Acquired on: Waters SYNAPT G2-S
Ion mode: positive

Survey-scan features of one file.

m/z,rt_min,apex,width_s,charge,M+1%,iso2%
615.448,0.36,8.0e3,9,2,62,-
549.410,0.36,6.4e3,8,2,58,-
272.293,0.36,4.4e3,7,-,-,-
298.309,0.36,4.1e3,9,-,-,-
158.096,0.36,3.2e3,8,-,-,-
519.388,0.36,3.2e3,13,-,-,-
557.408,0.36,2.9e3,8,2,53,-
491.367,0.36,2.8e3,11,-,-,-
401.232,0.36,2.7e3,9,-,-,-
507.257,0.36,2.7e3,10,-,-,-
453.341,0.36,2.5e3,10,-,-,-
304.136,0.36,2.5e3,6,-,-,-
722.506,0.36,2.5e3,5,-,-,-
295.150,0.36,2.4e3,10,-,-,-
518.885,0.36,2.3e3,12,-,-,-
497.267,0.36,2.2e3,8,-,-,-
391.208,0.36,2.2e3,8,-,-,-
728.582,0.36,2.2e3,10,-,-,-
509.285,0.36,2.0e3,6,-,-,-
860.657,0.36,2.0e3,10,-,-,-
474.860,0.36,2.0e3,7,-,-,-
675.404,0.36,2.0e3,10,-,-,-
725.512,0.36,1.8e3,8,-,-,-
904.685,0.36,1.8e3,7,-,-,-
460.270,0.36,1.7e3,6,-,-,-
313.216,0.36,1.7e3,11,-,-,-
497.242,0.36,1.5e3,15,-,-,-
483.253,0.36,1.2e3,10,-,-,-
253.140,0.38,5.1e4,10,1,14,3
312.324,0.38,4.1e4,9,1,22,-
133.101,0.38,3.5e4,6,1,13,-
149.023,0.38,3.5e4,7,1,9,-
284.293,0.38,2.9e4,8,1,19,-
308.293,0.38,2.7e4,8,1,24,-
105.070,0.38,2.5e4,6,1,10,-
167.993,0.38,2.1e4,7,-,-,-
300.990,0.38,1.8e4,7,1,20,17
415.208,0.38,1.7e4,8,1,24,13
310.308,0.38,1.4e4,8,1,21,-
119.085,0.38,1.4e4,8,1,10,-
323.223,0.38,1.0e4,7,1,23,-
149.096,0.38,1.0e4,7,1,15,-
244.262,0.38,1.0e4,8,1,17,-
281.134,0.38,9.9e3,9,1,18,-
214.917,0.38,8.7e3,7,-,-,-
571.424,0.38,7.5e3,7,2,80,-
593.436,0.38,7.3e3,9,2,71,-
118.065,0.38,6.8e3,8,-,-,-
288.288,0.38,6.5e3,8,-,-,-
131.085,0.38,6.4e3,8,-,-,-
299.199,0.38,6.3e3,8,-,-,-
91.054,0.38,6.3e3,7,-,-,-
315.110,0.38,6.2e3,6,-,-,-
163.039,0.38,6.1e3,7,-,-,-
151.111,0.38,6.0e3,8,-,-,-
109.065,0.38,5.7e3,7,-,-,-
235.168,0.38,5.2e3,8,-,-,-
572.924,0.38,5.1e3,8,-,-,-
147.080,0.38,5.1e3,7,-,-,-
297.146,0.38,5.0e3,5,-,-,-
165.091,0.38,4.9e3,8,-,-,-
473.264,0.38,4.8e3,7,-,-,-
495.254,0.38,4.8e3,10,-,-,-
137.096,0.38,4.7e3,7,-,-,-
332.962,0.38,4.6e3,8,-,-,-
269.135,0.38,4.6e3,10,-,-,-
121.101,0.38,4.5e3,8,-,-,-
135.116,0.38,4.3e3,7,-,-,-
527.395,0.38,4.3e3,14,2,56,-
659.477,0.38,4.2e3,11,2,86,-
121.028,0.38,4.2e3,7,-,-,-
107.085,0.38,4.1e3,8,-,-,-
297.184,0.38,3.9e3,6,-,-,-
304.299,0.38,3.9e3,8,-,-,-
221.114,0.38,3.9e3,8,-,-,-
230.889,0.38,3.8e3,6,-,-,-
401.338,0.38,3.8e3,9,1,42,-
681.487,0.38,3.7e3,9,2,88,-
601.433,0.38,3.6e3,8,-,-,-
249.148,0.38,3.6e3,7,-,-,-
123.080,0.38,3.5e3,7,-,-,-
579.419,0.38,3.4e3,7,2,56,-
233.152,0.38,3.4e3,6,-,-,-
410.314,0.38,3.4e3,10,-,-,-
93.069,0.38,3.3e3,7,-,-,-
306.277,0.38,3.3e3,9,-,-,-
505.386,0.38,3.3e3,6,-,-,-
328.132,0.38,3.2e3,9,-,-,-
304.282,0.38,3.1e3,7,-,-,-
209.116,0.38,3.1e3,7,-,-,-
121.065,0.38,3.1e3,8,-,-,-
283.203,0.38,3.0e3,6,-,-,-
703.502,0.38,3.0e3,10,2,48,-
167.106,0.38,3.0e3,7,-,-,-
281.188,0.38,3.0e3,8,-,-,-
193.121,0.38,2.9e3,8,-,-,-
159.116,0.38,2.8e3,8,-,-,-
320.129,0.38,2.8e3,6,-,-,-
540.897,0.38,2.8e3,8,2,98,-
439.265,0.38,2.7e3,9,-,-,-
637.301,0.38,2.7e3,9,-,-,-
336.287,0.38,2.7e3,8,-,-,-
346.142,0.38,2.7e3,8,-,-,-
77.038,0.38,2.7e3,8,-,-,-
117.070,0.38,2.7e3,8,-,-,-
623.446,0.38,2.7e3,11,2,77,-
173.132,0.38,2.6e3,8,-,-,-
562.910,0.38,2.6e3,8,-,-,-
772.606,0.38,2.5e3,7,-,-,-
441.369,0.38,2.5e3,8,-,-,-
319.191,0.38,2.5e3,8,-,-,-
195.137,0.38,2.5e3,9,-,-,-
267.210,0.38,2.5e3,10,-,-,-
145.101,0.38,2.5e3,8,-,-,-
115.054,0.38,2.5e3,9,-,-,-
135.080,0.38,2.5e3,7,-,-,-
496.872,0.38,2.4e3,9,-,-,-
313.177,0.38,2.4e3,6,-,-,-
175.111,0.38,2.3e3,7,-,-,-
301.214,0.38,2.3e3,8,-,-,-
241.157,0.38,2.3e3,8,-,-,-
231.137,0.38,2.3e3,6,-,-,-
169.989,0.38,2.2e3,4,-,-,-
210.079,0.38,2.2e3,6,-,-,-
132.081,0.38,2.2e3,8,-,-,-
645.459,0.38,2.2e3,8,2,84,-
279.156,0.38,2.2e3,8,-,-,-
179.106,0.38,2.2e3,10,-,-,-
207.100,0.38,2.2e3,6,-,-,-
302.119,0.38,2.2e3,7,-,-,-
225.162,0.38,2.2e3,7,-,-,-
155.016,0.38,2.1e3,7,-,-,-
269.189,0.38,2.1e3,6,-,-,-
279.136,0.38,2.1e3,5,-,-,-
157.101,0.38,2.1e3,7,-,-,-
282.278,0.38,2.1e3,10,-,-,-
257.152,0.38,2.1e3,7,-,-,-
606.937,0.38,2.1e3,11,-,-,-
169.100,0.38,2.1e3,6,-,-,-
269.224,0.38,2.1e3,9,-,-,-
259.168,0.38,2.0e3,8,-,-,-
147.117,0.38,2.0e3,12,-,-,-
163.075,0.38,2.0e3,8,-,-,-
177.090,0.38,2.0e3,8,-,-,-
211.132,0.38,2.0e3,7,-,-,-
189.126,0.38,2.0e3,5,-,-,-
173.095,0.38,1.9e3,8,-,-,-
88.021,0.38,1.9e3,7,-,-,-
79.054,0.38,1.9e3,7,-,-,-
171.117,0.38,1.9e3,5,-,-,-
307.225,0.38,1.9e3,6,-,-,-
239.142,0.38,1.8e3,7,-,-,-
187.111,0.38,1.8e3,6,-,-,-
161.132,0.38,1.8e3,13,-,-,-
183.117,0.38,1.8e3,6,-,-,-
306.150,0.38,1.8e3,6,-,-,-
342.112,0.38,1.7e3,7,-,-,-
507.289,0.38,1.7e3,7,-,-,-
237.145,0.38,1.7e3,7,-,-,-
359.219,0.38,1.7e3,6,-,-,-
205.121,0.38,1.7e3,6,-,-,-
479.228,0.38,1.6e3,11,-,-,-
103.054,0.38,1.6e3,6,-,-,-
505.235,0.38,1.6e3,9,-,-,-
181.121,0.38,1.6e3,7,-,-,-
211.147,0.38,1.6e3,8,-,-,-
684.557,0.38,1.5e3,7,-,-,-
175.148,0.38,1.5e3,10,-,-,-
128.061,0.38,1.5e3,6,-,-,-
107.049,0.38,1.5e3,6,-,-,-
139.021,0.38,1.4e3,5,-,-,-
143.085,0.38,1.4e3,8,-,-,-
163.111,0.38,1.4e3,9,-,-,-
194.024,0.38,1.4e3,6,-,-,-
457.285,0.38,1.4e3,12,-,-,-
435.233,0.38,1.3e3,11,-,-,-
290.011,0.38,1.3e3,4,-,-,-
177.111,0.38,1.3e3,13,-,-,-
240.231,0.38,1.3e3,11,-,-,-
547.397,0.38,1.3e3,9,-,-,-
317.173,0.38,1.2e3,8,-,-,-
321.313,0.38,1.2e3,5,-,-,-
265.160,0.38,1.2e3,8,-,-,-
421.218,0.38,1.1e3,10,-,-,-
477.219,0.38,1.0e3,10,-,-,-
251.124,0.40,2.3e4,9,1,15,-
465.278,0.40,2.0e4,12,1,30,-
338.339,0.40,1.4e4,9,1,24,-
479.258,0.40,1.2e4,12,1,32,-
531.404,0.40,1.1e4,11,1,38,-
481.272,0.40,1.0e4,11,1,26,-
295.194,0.40,9.9e3,7,-,-,-
433.252,0.40,9.5e3,10,1,20,-
267.119,0.40,8.0e3,8,-,-,-
179.064,0.40,6.8e3,7,-,-,-
570.924,0.40,6.4e3,7,-,-,-
235.130,0.40,6.0e3,9,-,-,-
659.473,0.40,5.1e3,12,2,71,-
431.275,0.40,4.8e3,11,1,41,-
569.361,0.40,4.6e3,16,1,26,-
445.230,0.40,4.6e3,10,-,-,-
191.106,0.40,4.3e3,8,-,-,-
691.399,0.40,3.7e3,11,-,-,-
217.120,0.40,3.4e3,7,-,-,-
283.084,0.40,3.3e3,4,-,-,-
311.163,0.40,3.3e3,7,-,-,-
315.193,0.40,3.3e3,8,-,-,-
344.127,0.40,3.1e3,9,-,-,-
535.391,0.40,3.0e3,10,-,-,-
339.196,0.40,3.0e3,7,-,-,-
123.117,0.40,2.9e3,8,-,-,-
421.253,0.40,2.9e3,11,-,-,-
309.241,0.40,2.9e3,7,-,-,-
249.108,0.40,2.8e3,9,-,-,-
440.261,0.40,2.8e3,8,-,-,-
380.222,0.40,2.7e3,6,-,-,-
385.232,0.40,2.7e3,11,-,-,-
419.234,0.40,2.5e3,10,-,-,-
301.177,0.40,2.5e3,6,-,-,-
316.320,0.40,2.5e3,7,-,-,-
151.075,0.40,2.4e3,8,-,-,-
337.272,0.40,2.3e3,14,-,-,-
321.207,0.40,2.3e3,5,-,-,-
352.191,0.40,2.3e3,5,-,-,-
283.150,0.40,2.2e3,6,-,-,-
417.222,0.40,2.2e3,5,-,-,-
449.225,0.40,2.1e3,12,-,-,-
816.639,0.40,2.0e3,9,-,-,-
95.085,0.40,2.0e3,9,-,-,-
433.310,0.40,1.9e3,6,-,-,-
551.332,0.40,1.9e3,19,-,-,-
265.104,0.40,1.9e3,8,-,-,-
81.070,0.40,1.9e3,9,-,-,-
493.235,0.40,1.8e3,9,-,-,-
129.069,0.40,1.7e3,7,-,-,-
219.136,0.40,1.7e3,10,-,-,-
327.194,0.40,1.7e3,6,-,-,-
659.967,0.40,1.6e3,8,-,-,-
265.193,0.40,1.6e3,8,-,-,-
513.383,0.40,1.6e3,7,-,-,-
667.468,0.40,1.6e3,8,-,-,-
283.168,0.40,1.6e3,8,-,-,-
441.324,0.40,1.6e3,9,-,-,-
459.234,0.40,1.4e3,5,-,-,-
427.240,0.40,1.4e3,7,-,-,-
197.132,0.40,1.4e3,6,-,-,-
195.117,0.40,1.3e3,8,-,-,-
287.199,0.40,1.3e3,7,-,-,-
305.135,0.40,1.3e3,8,-,-,-
343.225,0.40,1.2e3,6,-,-,-
203.106,0.40,1.1e3,8,-,-,-
645.392,0.40,1.1e3,9,-,-,-
663.448,0.41,3.8e4,12,1,45,12
429.257,0.41,3.3e4,11,1,28,-
463.262,0.41,1.4e4,11,1,29,-
301.139,0.41,1.2e4,9,1,23,-
607.386,0.41,8.3e3,12,1,54,-
445.254,0.41,7.6e3,11,1,20,-
431.271,0.41,6.7e3,10,1,29,-
461.248,0.41,6.4e3,11,1,28,-
447.268,0.41,5.3e3,9,-,-,-
493.274,0.41,4.6e3,9,-,-,-
449.248,0.41,4.6e3,9,-,-,-
297.167,0.41,3.9e3,10,-,-,-
477.241,0.41,3.7e3,10,-,-,-
437.189,0.41,3.5e3,9,-,-,-
431.238,0.41,3.3e3,10,-,-,-
447.231,0.41,2.6e3,4,-,-,-
569.348,0.41,2.6e3,8,-,-,-
423.320,0.41,2.5e3,12,-,-,-
446.253,0.41,2.3e3,8,-,-,-
256.261,0.41,2.2e3,12,-,-,-
277.179,0.41,2.1e3,12,-,-,-
584.925,0.41,1.9e3,8,-,-,-
109.101,0.41,1.8e3,9,-,-,-
341.303,0.41,1.7e3,17,-,-,-
263.236,0.41,1.6e3,10,-,-,-
478.187,0.41,1.6e3,9,-,-,-
265.251,0.41,1.6e3,9,-,-,-
273.184,0.41,1.3e3,12,-,-,-
461.223,0.41,1.2e3,8,-,-,-
163.148,0.41,1.2e3,14,-,-,-
271.262,0.43,9.5e3,6,1,18,-
299.293,0.43,9.1e3,6,1,21,-
615.334,0.43,4.0e3,13,-,-,-
617.509,0.43,3.4e3,11,1,43,-
569.383,0.43,3.2e3,5,-,-,-
641.397,0.43,2.8e3,14,-,-,-
551.323,0.43,2.6e3,13,-,-,-
495.232,0.43,2.5e3,12,-,-,-
453.166,0.43,2.4e3,13,-,-,-
708.507,0.43,2.3e3,7,-,-,-
509.267,0.43,2.3e3,10,-,-,-
443.238,0.43,2.1e3,10,-,-,-
657.392,0.43,1.9e3,11,-,-,-
440.168,0.43,1.7e3,5,-,-,-
245.226,0.43,1.6e3,6,-,-,-
519.402,0.43,1.5e3,14,-,-,-
409.380,0.43,1.4e3,9,-,-,-
420.185,0.43,1.3e3,12,-,-,-
397.380,0.45,2.6e4,10,1,36,-
395.364,0.45,1.0e4,8,1,32,-
599.361,0.45,7.3e3,13,1,42,-
569.370,0.45,6.2e3,9,1,27,-
401.140,0.45,4.6e3,7,-,-,-
673.502,0.45,3.2e3,12,1,45,-
575.499,0.45,3.1e3,20,-,-,-
616.341,0.45,2.9e3,9,-,-,-
615.494,0.45,2.6e3,12,-,-,-
369.349,0.45,2.1e3,77,-,-,-
313.272,0.45,2.0e3,19,-,-,-
373.182,0.45,9.4e2,12,-,-,-
537.391,0.47,6.1e5,13,1,32,9
515.409,0.47,2.7e5,12,1,32,10
329.212,0.47,4.8e4,12,1,22,5
385.169,0.47,1.5e4,14,1,20,-
143.016,0.47,1.3e4,12,-,-,-
347.222,0.47,6.9e3,17,1,24,-
685.431,0.47,5.6e3,9,1,56,-
534.382,0.47,4.8e3,8,2,78,-
701.405,0.47,3.7e3,10,-,-,-
599.500,0.47,3.6e3,17,1,36,-
673.494,0.47,3.2e3,9,-,-,-
603.530,0.47,3.0e3,31,1,45,-
216.983,0.47,2.9e3,11,-,-,-
542.369,0.47,2.6e3,7,2,76,-
392.154,0.47,2.5e3,11,-,-,-
406.168,0.47,2.2e3,7,-,-,-
521.416,0.47,2.2e3,6,-,-,-
161.026,0.47,1.7e3,10,-,-,-
639.487,0.47,1.7e3,5,1,50,-
585.349,0.47,1.6e3,10,-,-,-
537.790,0.47,1.3e3,5,-,-,-
297.214,0.47,1.2e3,11,-,-,-
641.505,0.47,1.2e3,8,-,-,-
577.332,0.47,1.1e3,6,-,-,-
592.124,0.47,1.0e3,15,-,-,-
556.437,0.47,8.7e2,7,-,-,-
401.142,0.48,5.3e3,13,-,-,-
277.182,0.48,2.1e3,8,-,-,-
575.091,0.48,1.4e3,6,-,-,-
193.089,0.48,1.4e3,13,-,-,-
537.712,0.48,1.4e3,7,-,-,-
339.288,0.48,1.2e3,19,-,-,-
618.507,0.48,1.1e3,8,-,-,-
605.304,0.48,9.6e2,5,-,-,-
403.139,0.48,8.6e2,6,-,-,-
560.466,0.52,4.9e3,15,1,41,-
601.514,0.52,3.1e3,19,1,47,-
420.179,0.52,1.0e3,8,-,-,-
526.394,0.52,9.7e2,16,-,-,-
537.882,0.52,8.9e2,6,-,-,-
114.102,0.52,7.8e2,28,-,-,-
127.979,0.52,5.2e2,35,-,-,-
537.486,0.54,3.2e3,19,1,32,-
576.504,0.54,1.6e3,13,-,-,-
605.542,0.54,1.3e3,13,-,-,-
537.288,0.54,1.1e3,10,-,-,-
457.288,0.54,9.1e2,8,-,-,-
523.476,0.54,7.4e2,8,-,-,-
616.499,0.54,7.3e2,10,-,-,-
523.378,0.54,7.2e2,7,-,-,-
371.230,0.54,6.0e2,23,-,-,-
607.370,0.54,5.7e2,4,-,-,-
553.365,0.55,1.8e5,18,1,32,17
537.529,0.55,1.2e3,14,-,-,-
643.523,0.55,1.2e3,22,-,-,-
406.174,0.55,9.7e2,5,-,-,-
537.751,0.55,9.2e2,12,-,-,-
657.477,0.55,8.0e2,16,-,-,-
406.164,0.55,7.4e2,8,-,-,-
538.439,0.55,7.0e2,9,-,-,-
605.533,0.57,9.2e2,8,-,-,-
537.589,0.57,8.8e2,6,-,-,-
894.706,0.57,6.9e2,8,-,-,-
541.378,0.57,5.2e2,4,-,-,-
125.986,0.57,4.8e2,87,-,-,-
658.476,0.59,8.8e2,19,-,-,-
386.164,0.59,8.7e2,8,-,-,-
365.137,0.59,8.2e2,11,-,-,-
537.451,0.59,7.9e2,10,-,-,-
551.411,0.59,7.5e2,5,-,-,-
880.740,0.59,7.0e2,47,-,-,-
270.277,0.59,6.9e2,15,-,-,-
467.376,0.59,5.7e2,28,-,-,-
541.406,0.59,5.5e2,8,-,-,-
557.371,0.60,1.8e3,9,-,-,-
365.200,0.60,1.1e3,11,-,-,-
537.734,0.60,9.3e2,12,-,-,-
537.815,0.60,9.3e2,7,-,-,-
140.999,0.60,8.9e2,11,-,-,-
423.326,0.60,8.4e2,10,-,-,-
565.420,0.60,8.3e2,20,-,-,-
326.217,0.60,7.6e2,10,-,-,-
553.475,0.60,5.5e2,12,-,-,-
553.527,0.60,4.8e2,7,-,-,-
577.514,0.62,2.1e3,44,1,47,-
551.500,0.62,1.8e3,39,-,-,-
659.490,0.62,1.1e3,8,-,-,-
537.719,0.62,1.0e3,10,-,-,-
